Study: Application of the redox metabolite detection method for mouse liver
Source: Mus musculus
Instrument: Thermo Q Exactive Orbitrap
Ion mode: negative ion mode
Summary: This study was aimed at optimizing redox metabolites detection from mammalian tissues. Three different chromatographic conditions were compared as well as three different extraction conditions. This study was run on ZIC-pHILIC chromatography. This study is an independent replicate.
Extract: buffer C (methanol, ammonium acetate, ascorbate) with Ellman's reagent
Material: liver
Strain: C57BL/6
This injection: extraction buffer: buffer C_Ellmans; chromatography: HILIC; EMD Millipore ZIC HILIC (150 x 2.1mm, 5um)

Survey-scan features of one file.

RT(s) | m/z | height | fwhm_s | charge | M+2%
338 | 116.080 | 4.4e4 | 18 | - | -
338 | 99.045 | 3.4e4 | 65 | - | -
338 | 234.158 | 3.4e4 | 5 | - | -
338 | 116.934 | 3.1e4 | 36 | - | -
338 | 461.982 | 3.1e4 | 5 | - | -
338 | 836.904 | 3.1e4 | 6 | - | -
338 | 322.997 | 3.1e4 | 11 | - | -
338 | 74.991 | 2.4e4 | 11 | - | -
339 | 167.005 | 1.4e5 | 38 | - | -
339 | 189.004 | 4.0e4 | 6 | - | -
339 | 125.024 | 3.8e4 | 24 | - | -
339 | 387.977 | 3.2e4 | 12 | - | -
339 | 826.913 | 2.5e4 | 6 | - | -
339 | 450.923 | 2.5e4 | 9 | - | -
341 | 150.002 | 1.8e5 | 36 | - | -
341 | 365.015 | 4.8e4 | 18 | - | -
341 | 322.005 | 4.3e4 | 23 | - | -
341 | 760.969 | 4.1e4 | 27 | - | -
341 | 804.931 | 4.0e4 | 12 | - | -
341 | 155.071 | 3.9e4 | 56 | - | -
341 | 169.123 | 3.7e4 | 12 | - | -
341 | 114.020 | 3.6e4 | 66 | - | -
341 | 426.966 | 3.4e4 | 16 | - | -
341 | 173.082 | 2.6e4 | 12 | - | -
341 | 236.005 | 2.6e4 | 6 | - | -
341 | 221.182 | 2.6e4 | 4 | - | -
341 | 276.932 | 2.6e4 | 9 | - | -
341 | 199.134 | 2.5e4 | 8 | - | -
341 | 213.143 | 2.3e4 | 6 | - | -
342 | 342.984 | 3.2e4 | 15 | - | -
342 | 123.999 | 3.4e5 | 36 | 1 | -
342 | 386.974 | 1.5e5 | 18 | - | -
342 | 197.031 | 1.2e5 | 35 | - | -
342 | 782.950 | 9.8e4 | 24 | - | -
342 | 153.992 | 5.1e4 | 32 | - | -
342 | 123.015 | 3.4e4 | 23 | - | -
342 | 223.134 | 3.0e4 | 6 | - | -
342 | 276.999 | 2.7e4 | 24 | - | -
343 | 241.020 | 2.1e5 | 32 | - | -
344 | 321.001 | 2.7e5 | 27 | - | -
